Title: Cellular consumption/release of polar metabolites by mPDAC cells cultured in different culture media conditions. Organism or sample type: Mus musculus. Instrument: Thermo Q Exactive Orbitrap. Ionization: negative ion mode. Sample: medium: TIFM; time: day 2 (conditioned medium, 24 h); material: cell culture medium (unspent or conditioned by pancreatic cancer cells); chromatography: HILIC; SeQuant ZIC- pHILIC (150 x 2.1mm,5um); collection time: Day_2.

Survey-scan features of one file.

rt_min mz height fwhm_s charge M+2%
2.46 146.047 2.8e4 38 - -
2.46 171.104 2.7e4 16 - -
2.48 301.124 8.2e4 6 - -
2.48 285.128 6.7e4 6 - -
2.48 190.147 6.2e4 10 - -
2.48 423.946 3.2e4 12 - -
2.48 724.136 2.6e4 7 - -
2.48 333.114 2.4e4 7 - -
2.48 145.063 2.0e4 10 - -
2.48 138.905 2.0e4 10 - -
2.50 171.115 8.8e4 6 - -
2.50 149.062 6.6e4 8 - -
2.50 154.089 5.7e4 24 - -
2.50 192.947 5.0e4 5 - -
2.50 215.094 3.9e4 8 - -
2.50 144.963 3.3e4 6 - -
2.50 159.478 2.7e4 12 - -
2.50 165.021 2.7e4 44 - -
2.50 165.057 2.7e4 5 - -
2.50 135.077 2.6e4 12 - -
2.50 372.159 2.4e4 8 - -
2.50 171.068 2.3e4 33 - -
2.50 185.029 2.3e4 10 - -
2.50 178.052 2.3e4 5 - -
2.50 146.960 2.0e4 6 - -
2.52 115.077 1.3e5 7 - -
2.52 172.072 4.0e4 7 - -
2.52 309.104 3.7e4 10 - -
2.52 202.110 3.4e4 11 - -
2.52 236.095 3.0e4 5 - -
2.52 226.020 2.8e4 14 - -
2.52 94.978 2.6e4 6 - -
2.52 77.685 2.4e4 7 - -
2.52 142.052 2.4e4 18 - -
2.52 464.115 2.3e4 8 - -
2.52 81.046 2.0e4 24 - -
2.54 140.073 2.5e4 24 - -
2.54 261.136 2.2e4 16 - -
2.56 115.004 3.4e4 8 - -
2.56 637.879 2.8e4 39 - -
